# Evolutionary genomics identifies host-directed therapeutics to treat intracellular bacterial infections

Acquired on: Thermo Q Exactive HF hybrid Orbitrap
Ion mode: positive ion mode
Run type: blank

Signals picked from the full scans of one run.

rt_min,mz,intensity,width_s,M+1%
1.36,153.0909,7.8e5,2,-
1.36,124.1121,7.1e5,1,-
1.36,232.1905,7.0e5,2,-
1.36,208.1129,7.0e5,2,-
1.36,270.1545,7.0e5,2,-
1.36,125.0961,6.7e5,2,-
1.36,226.1648,6.5e5,2,-
1.36,107.0855,6.1e5,2,-
1.36,259.2014,6.0e5,2,-
1.36,296.1703,5.9e5,2,-
1.36,167.1066,5.9e5,2,-
1.36,253.1644,5.6e5,1,-
1.36,101.0597,5.3e5,2,-
1.36,183.1015,5.1e5,2,-
1.36,86.0600,4.7e5,5,-
1.36,143.1066,4.6e5,2,-
1.36,139.0753,4.5e5,2,-
1.36,199.1691,4.5e5,2,-
1.36,109.1012,4.5e5,2,-
1.36,597.3916,4.5e5,2,-
1.36,111.0805,4.2e5,2,-
1.36,152.1069,4.2e5,3,-
1.36,155.1065,4.1e5,2,-
1.36,207.1226,3.5e5,2,-
1.36,142.0862,3.4e5,2,-
1.36,141.0909,3.4e5,3,-
1.36,93.0699,3.4e5,2,-
1.36,186.1125,3.4e5,2,-
1.36,224.1491,3.2e5,2,-
1.36,619.4048,3.2e5,2,-
1.36,197.1536,3.1e5,2,-
1.36,120.0926,3.0e5,2,-
1.36,253.1281,3.0e5,2,-
1.36,121.1012,2.9e5,2,-
1.36,245.1383,2.9e5,2,-
1.36,235.1176,2.8e5,2,-
1.36,139.1117,2.7e5,3,-
1.36,96.0444,2.6e5,3,-
1.36,215.1641,2.6e5,2,-
1.36,242.1749,2.5e5,2,-
1.36,280.1753,2.5e5,3,-
1.36,173.1535,2.4e5,1,-
1.36,366.2121,2.4e5,3,-
1.36,244.1543,2.3e5,4,-
1.36,151.1117,2.0e5,4,-
1.36,113.0597,2.0e5,3,-
1.36,99.0804,1.9e5,3,-
1.36,211.1690,1.8e5,2,-
1.36,149.1324,1.8e5,2,-
1.36,165.0910,1.7e5,2,-
1.36,87.0441,1.7e5,2,-
1.36,430.2645,1.6e5,2,-
1.36,157.0858,1.6e5,3,-
1.36,229.1434,1.5e5,2,-
1.37,326.3780,1.2e6,2,-
1.37,314.1807,9.8e5,2,-
1.37,298.3466,9.5e5,1,-
1.37,174.1124,8.9e5,2,-
1.37,358.2070,8.1e5,2,-
1.37,269.2950,6.6e5,1,-
1.37,402.2333,5.2e5,2,-
1.37,277.0675,5.0e5,2,-
1.37,426.4303,4.9e5,1,-
1.37,229.1181,4.6e5,1,-
1.37,128.1069,4.5e5,2,-
1.37,158.1175,3.7e5,3,-
1.37,107.0703,3.7e5,5,-
1.37,169.1222,3.3e5,2,-
1.37,114.0550,1.7e5,7,-
1.37,298.1858,1.7e5,4,-
1.37,194.1174,1.5e5,5,-
1.37,222.1487,1.4e5,3,-
1.38,756.5538,1.2e6,2,52
1.38,327.2011,9.7e5,1,-
1.38,782.5696,9.6e5,2,58
1.38,608.3851,9.3e5,2,-
1.38,810.6011,7.6e5,1,36
1.38,808.5715,7.5e5,2,43
1.38,286.3104,7.4e5,1,-
1.38,652.4113,6.3e5,2,-
1.38,716.5582,6.2e5,2,43
1.38,772.6203,5.7e5,1,32
1.38,768.5898,5.5e5,2,-
1.38,770.6041,4.7e5,2,71
1.38,217.1053,4.4e5,2,-
1.38,794.6046,4.4e5,2,-
1.38,812.6140,4.1e5,2,-
1.38,834.5856,4.0e5,2,82
1.38,281.2950,4.0e5,2,-
1.38,724.5268,3.9e5,2,-
1.38,801.5967,3.4e5,2,-
1.38,228.2685,3.3e5,2,-
1.38,162.1124,3.1e5,2,-
1.38,772.5830,3.0e5,2,-
1.38,144.1019,3.0e5,3,-
1.38,196.1800,2.9e5,3,-
1.38,84.5078,2.6e5,2,-
1.38,690.5429,2.1e5,2,-
1.38,98.0600,1.8e5,4,-
1.38,183.1368,1.8e5,3,-
